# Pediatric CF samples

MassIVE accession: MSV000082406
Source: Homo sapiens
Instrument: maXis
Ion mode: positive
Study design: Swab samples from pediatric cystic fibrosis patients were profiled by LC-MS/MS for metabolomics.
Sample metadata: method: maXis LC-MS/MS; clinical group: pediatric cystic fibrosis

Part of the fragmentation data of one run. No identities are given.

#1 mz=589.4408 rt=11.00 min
165.1238 3
199.1708 3
217.1198 5
275.1329 3
283.2580 4
303.1526 6
303.1927 4
305.1710 100
306.1735 16
311.2005 4
319.1879 4
587.4304 10
587.5493 10
589.4388 23

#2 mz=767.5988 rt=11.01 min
123.1192 3
175.1338 3
283.2627 47
284.2656 13
291.2190 4
309.2690 4
629.4531 8
753.4973 3
764.5630 100
764.6915 3
765.5660 100
765.6688 6
765.9307 4
767.5981 43

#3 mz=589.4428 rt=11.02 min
131.0866 5
199.1688 7
277.1401 6
301.1746 5
303.1501 5
305.1712 100
306.1694 8
319.1903 12
365.1342 5
586.4464 6
587.4216 13
587.4540 18
587.5464 11
589.4482 34

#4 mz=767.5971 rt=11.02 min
96.0922 4
133.0829 7
283.2616 66
284.2679 16
307.2574 4
308.2648 6
422.3572 5
487.3007 5
629.4493 11
763.5594 4
764.5635 100
765.5691 84
765.6799 7
767.5999 71

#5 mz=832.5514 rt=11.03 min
235.1417 6
309.2764 63
549.4339 8
550.4290 10
634.5807 8
635.5804 7
652.5989 7
762.5440 9
764.5645 100
765.5740 26
766.5574 10
815.5569 7
829.6244 7
830.6389 8

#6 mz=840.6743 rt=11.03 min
86.1031 6
87.0460 6
121.0989 6
133.0850 15
175.1441 8
227.1994 100
271.2253 11
315.2885 7
365.1372 8
427.2979 7
836.6126 10
837.6047 8
838.6030 8
840.6806 33

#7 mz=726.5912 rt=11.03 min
175.1308 16
186.1237 18
233.1735 22
291.2151 13
351.2180 13
389.2563 16
447.2907 17
467.3052 19
505.3275 12
506.3312 13
679.4660 16
723.5752 70
724.5788 51
726.5920 100

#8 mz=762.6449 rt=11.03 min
113.1355 5
177.1126 5
184.0686 6
283.2632 100
284.2708 11
307.2650 71
308.2664 12
309.2729 8
323.2587 31
324.2592 6
337.0998 5
629.4518 6
759.5352 7
760.5539 6

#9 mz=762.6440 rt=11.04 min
184.0734 5
189.1255 5
245.2252 6
283.2611 100
284.2670 12
299.2757 4
307.2640 60
308.2672 23
323.2581 13
337.1017 8
351.2828 6
545.4007 4
759.5808 7
760.5592 5

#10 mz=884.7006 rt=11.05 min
175.1329 20
186.1249 14
199.1531 7
227.1995 100
228.2045 24
233.1756 16
271.2261 9
283.2641 13
365.1337 14
475.2823 18
505.3441 9
649.4029 8
881.6792 12
884.6985 43

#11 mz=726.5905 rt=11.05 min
115.0745 17
117.0905 32
157.1237 20
186.1208 21
197.1144 13
233.1820 14
447.2857 20
467.3100 24
505.3291 14
563.3738 13
679.4673 15
723.5750 55
724.5783 47
726.5908 100

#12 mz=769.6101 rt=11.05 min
123.0761 4
138.0933 4
244.2073 5
249.1488 5
283.2623 5
284.2664 12
311.2948 4
427.2873 6
629.4569 6
726.5035 5
765.5590 17
766.5845 19
767.6030 100
769.6147 86

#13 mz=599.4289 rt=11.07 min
81.0725 7
149.0972 9
151.1107 21
175.1390 7
201.0908 11
315.1522 9
317.1810 8
319.1882 100
411.3607 11
443.3477 80
444.3490 39
485.3537 15
486.3679 8
599.4346 11

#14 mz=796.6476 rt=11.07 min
111.1154 9
133.0895 11
177.1104 8
227.1995 100
228.1991 8
262.2552 6
271.2211 5
311.2950 6
337.1079 11
457.3546 6
629.4686 6
794.6016 8
794.6791 7
796.6429 25

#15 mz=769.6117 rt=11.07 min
226.9491 4
233.0708 5
260.2409 5
267.1700 4
283.2605 17
284.2679 8
285.2693 7
411.3641 4
485.3016 5
765.5709 11
765.6320 6
766.5819 14
767.5994 51
769.6127 100

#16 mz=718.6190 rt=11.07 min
115.0767 11
117.0917 12
233.1732 7
239.1446 5
283.2595 100
284.2665 16
307.2634 48
308.2664 18
309.2726 8
323.2489 5
563.3802 9
621.4155 7
679.4582 11
715.5125 10

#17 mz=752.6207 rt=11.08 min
104.0795 8
162.1356 7
185.1333 7
222.1483 7
227.1978 100
228.2025 9
231.0965 8
311.2864 19
369.2754 9
411.3918 7
685.4808 7
749.5568 15
750.5944 14
752.6173 37

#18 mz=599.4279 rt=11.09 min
151.1104 29
215.1782 9
217.1240 7
301.1720 11
317.1736 19
319.1898 100
341.2072 16
365.1284 12
411.3570 17
412.3651 7
443.3479 55
444.3544 16
485.3585 11
599.4258 7

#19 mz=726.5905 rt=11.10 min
262.2538 27
389.2496 13
409.2690 26
438.2856 15
447.2879 19
467.3101 23
467.8095 15
496.3213 14
505.3419 14
563.3783 12
679.4604 21
723.5770 63
724.5779 66
726.5912 100

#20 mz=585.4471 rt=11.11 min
123.1154 5
126.1069 5
133.0833 4
143.0895 5
151.1115 5
275.1604 5
283.2623 8
299.1594 9
301.1770 100
302.1784 10
303.1872 14
305.1725 14
583.4570 6
585.4483 33

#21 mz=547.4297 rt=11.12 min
158.0870 9
199.1661 10
223.1287 8
233.1184 13
235.1290 100
236.1296 15
241.2115 8
251.1237 8
261.1369 8
337.0984 21
337.2136 9
545.1359 8
545.4067 20
547.4312 50

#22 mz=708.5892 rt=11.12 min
175.1331 6
227.1977 64
228.2030 17
243.1725 6
295.2607 5
309.2778 7
311.2962 13
312.2959 11
365.1336 100
366.1360 18
367.1414 8
705.4891 7
706.4771 6
708.5795 23

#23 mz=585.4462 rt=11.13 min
93.0686 8
101.0586 12
107.0854 6
261.1452 6
275.1574 4
283.2564 7
299.1573 6
301.1740 100
301.2207 4
302.1767 23
303.1904 5
305.1691 11
583.4615 10
585.4470 25

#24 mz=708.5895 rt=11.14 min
109.1012 5
115.0747 7
227.1994 49
228.2044 9
272.2261 5
283.2605 9
311.2932 13
312.2900 11
313.3013 4
365.0901 3
365.1346 100
366.1382 26
367.1432 4
708.5823 25

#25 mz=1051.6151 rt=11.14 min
207.1278 5
213.0637 6
226.9556 7
453.0328 8
463.2755 5
640.2230 7
641.2219 8
704.4490 5
921.6650 5
949.5477 5
988.6496 5
1047.5796 5
1049.5919 13
1051.6193 100

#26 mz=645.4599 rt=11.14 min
233.0725 16
283.2633 5
333.1632 12
335.1801 11
345.2003 7
357.2438 5
363.2663 12
364.2602 8
387.2510 8
460.3834 5
590.4869 5
642.4822 6
643.4781 16
645.4549 100

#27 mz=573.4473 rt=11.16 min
118.1246 6
135.1191 7
145.1068 11
225.2021 7
261.1452 100
262.1462 13
319.2299 11
337.1046 25
365.1325 7
411.3475 9
411.3724 8
412.3550 10
571.4205 8
573.4482 30

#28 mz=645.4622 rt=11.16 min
163.1087 6
233.0745 11
283.2596 8
309.2726 7
333.1644 14
345.1915 8
361.1943 11
361.2304 10
362.2402 6
363.2567 10
385.2331 7
387.2433 9
643.4900 20
645.4562 100

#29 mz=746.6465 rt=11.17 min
151.1030 9
262.2482 16
309.2748 100
310.2849 32
311.2951 49
389.2436 11
467.3106 10
525.3798 10
544.5083 10
742.5323 11
743.5564 17
744.5156 11
744.5441 15
744.8393 24

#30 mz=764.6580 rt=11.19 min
97.1032 5
117.0922 6
226.9489 5
283.2603 100
284.2627 19
307.2597 54
308.2609 8
324.2527 6
325.2769 5
351.2787 7
629.4479 5
761.5641 8
762.5489 5
762.5905 8

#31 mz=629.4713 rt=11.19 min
209.1115 9
283.2606 100
284.2699 11
307.2606 64
315.1563 24
317.2080 13
319.1915 14
326.1987 13
331.1801 13
345.2013 15
373.2388 19
380.2459 10
627.4641 44
629.4753 70

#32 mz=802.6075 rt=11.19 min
227.1987 15
228.2035 15
274.2205 14
283.2703 18
307.2585 22
310.2803 20
323.2532 66
324.2617 16
337.1076 23
493.3899 39
799.5587 22
800.5508 25
800.6571 19
802.6096 100

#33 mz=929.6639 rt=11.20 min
101.0963 46
115.0760 36
159.1391 39
175.1292 43
215.1393 39
233.1756 69
291.2151 34
302.2086 43
389.2598 48
563.3799 47
737.5023 38
926.6815 43
927.6609 42
929.6570 100

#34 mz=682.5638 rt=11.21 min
104.0604 6
167.1074 6
327.2282 6
337.1000 53
338.1085 15
345.2415 6
365.1342 100
366.1351 43
367.1394 11
401.2265 19
527.4172 7
679.5428 90
680.5556 52
682.5663 98

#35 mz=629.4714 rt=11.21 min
283.2614 100
284.2666 22
307.2603 23
315.1578 12
317.1701 14
323.2538 11
345.1975 15
438.3005 12
445.2712 10
505.3403 12
621.4186 14
627.4605 12
627.5147 10
629.4758 27

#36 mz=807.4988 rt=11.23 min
283.2621 3
307.2640 3
337.1033 36
338.1070 5
381.2583 6
493.3848 100
494.3868 37
495.3875 8

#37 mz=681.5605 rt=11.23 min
243.1402 3
283.2636 3
284.2599 4
337.1011 30
338.1062 6
361.2292 3
365.1353 74
366.1354 12
397.2679 3
399.2154 3
401.2214 4
678.5253 6
679.5443 62
681.5621 100

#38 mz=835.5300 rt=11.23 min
245.2252 3
273.1820 3
283.2706 3
310.2820 3
365.1339 76
366.1371 20
367.1455 9
382.2641 3
493.3846 100
494.3861 36
495.3875 3
765.5858 3
831.6025 4
833.6843 3

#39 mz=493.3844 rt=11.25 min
117.0217 3
223.1256 7
269.1355 49
270.1322 4
296.6934 2
381.2581 100
381.3621 2
381.3851 3
382.2087 3
382.2632 20
383.2726 8
493.3846 74

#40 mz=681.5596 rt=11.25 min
151.1118 3
209.1174 4
283.2574 5
284.2646 6
337.1021 41
338.1070 7
361.2348 9
365.1341 67
366.1373 17
401.2253 7
678.5311 5
679.4750 5
679.5433 47
681.5625 100

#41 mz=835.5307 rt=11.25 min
226.9486 5
227.2010 4
309.2765 6
310.2745 5
311.2894 4
365.1324 71
366.1392 18
367.1454 4
493.3824 100
494.3852 17
549.4222 4
765.5857 5
831.6269 4
833.6965 8

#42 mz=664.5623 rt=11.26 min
165.0883 6
227.2010 100
228.2027 12
309.2767 9
311.2946 7
325.2059 6
340.1922 8
343.2278 5
365.1324 12
399.3126 5
661.4854 12
662.4573 6
662.5565 5
664.5543 40

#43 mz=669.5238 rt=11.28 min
109.0674 5
226.9478 4
227.1924 5
309.2851 4
323.2604 9
325.1930 10
383.2160 13
385.2361 13
387.2469 17
388.2606 11
665.5662 4
666.5760 9
667.4987 10
669.5287 100

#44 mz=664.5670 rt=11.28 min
136.1194 4
227.2000 100
228.2040 12
255.2339 4
298.2857 3
309.2763 4
311.2917 5
312.3051 5
365.1338 5
383.2186 6
661.4996 6
662.4567 4
662.5303 7
664.5576 13

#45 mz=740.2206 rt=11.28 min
99.0786 18
115.0746 20
117.0892 32
157.1200 51
175.1315 70
233.1741 100
291.2137 35
445.2862 19
447.2928 47
563.3677 20
621.4218 19
724.5665 18
737.5252 28
738.5289 20

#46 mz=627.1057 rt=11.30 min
115.0743 26
117.0898 69
175.1326 46
233.1728 29
244.1628 19
307.2612 52
331.2167 26
389.2604 34
447.2923 83
505.3355 74
506.3362 30
563.3779 31
621.4175 54
625.4965 100

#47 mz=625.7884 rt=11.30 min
115.0773 33
117.0899 32
157.1197 31
175.1314 100
233.1726 40
389.2433 58
390.2481 28
447.2929 85
503.3210 37
505.3306 80
563.3752 77
621.4147 67
623.4750 35
623.5149 65

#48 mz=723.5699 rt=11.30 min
117.0920 8
175.1312 10
233.1774 5
262.2520 49
283.2615 100
284.2641 17
331.2008 7
389.2469 5
447.2901 8
621.4196 8
679.4608 7
720.6247 6
721.5539 21
723.5702 41

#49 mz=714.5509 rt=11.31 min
141.0926 8
197.1904 7
307.2644 14
309.2718 8
323.2561 32
427.2405 8
429.2620 9
599.4623 7
643.4918 9
645.4606 12
711.5034 8
711.5890 12
712.5262 12
714.5578 100

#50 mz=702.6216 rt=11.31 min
133.0836 8
201.1077 5
309.2771 100
310.2841 22
311.2910 25
312.2929 7
361.2048 7
365.1369 29
417.2191 17
419.2364 5
670.4878 9
699.5225 8
700.4988 9
700.5437 5

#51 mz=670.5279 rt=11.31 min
307.2673 28
323.2624 25
325.2154 11
343.2198 19
365.1377 18
383.2218 9
385.2369 11
387.2126 10
387.2484 21
388.2476 11
600.4749 12
667.5010 17
667.5710 9
670.5242 100

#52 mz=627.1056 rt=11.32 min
117.0910 54
175.1311 60
186.1211 22
233.1725 43
307.2621 37
323.2560 50
389.2496 63
438.2888 26
447.2905 84
505.3348 45
506.3387 26
563.3723 40
621.4146 40
625.4964 100

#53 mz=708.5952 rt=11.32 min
227.1995 100
228.2012 11
276.2429 2
283.2626 2
311.2952 5
312.2973 3
365.1332 28
366.1349 8
367.1436 2
705.5247 4
708.5858 17

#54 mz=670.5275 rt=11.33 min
307.2606 21
323.2567 32
325.1933 13
365.1367 15
366.1414 12
383.2153 10
385.2238 15
386.2407 13
387.2478 52
389.2316 10
599.4692 11
601.4639 11
667.5344 18
670.5270 100

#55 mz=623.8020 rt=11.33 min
117.0910 95
175.1312 100
186.1259 28
227.1984 72
228.2038 27
233.1729 63
331.2004 41
380.2448 28
389.2502 44
447.2908 62
505.3368 58
563.3701 55
621.4105 51
621.5362 34

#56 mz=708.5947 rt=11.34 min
227.1981 100
227.2337 3
228.2018 12
271.2291 2
311.2946 4
312.2956 4
337.1017 2
365.1340 27
366.1401 4

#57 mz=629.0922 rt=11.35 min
117.0915 18
233.1716 19
283.2623 69
307.2640 25
380.2449 22
389.2506 31
390.2498 21
447.2877 22
505.3321 31
563.3790 38
621.4178 31
626.4957 25
627.4612 22
629.0956 100

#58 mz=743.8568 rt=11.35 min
115.0757 47
117.0917 66
157.1209 38
175.1327 68
186.1196 42
233.1738 100
309.2786 41
438.2831 42
447.2920 56
563.3757 52
621.4173 48
679.4526 69
737.4991 61
741.5479 44

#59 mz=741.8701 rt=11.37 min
117.0910 100
157.1216 69
175.1316 89
186.1245 59
233.1741 64
291.2197 45
389.2516 82
447.2880 77
467.3013 34
483.3477 36
505.3329 45
563.3765 65
621.4115 42
737.5005 67

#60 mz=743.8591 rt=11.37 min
117.0923 100
157.1217 71
175.1328 70
233.1755 69
309.2768 47
389.2490 48
409.2610 43
447.2967 88
467.8082 44
505.3340 82
563.3774 49
679.4570 46
737.4975 49
741.5721 49
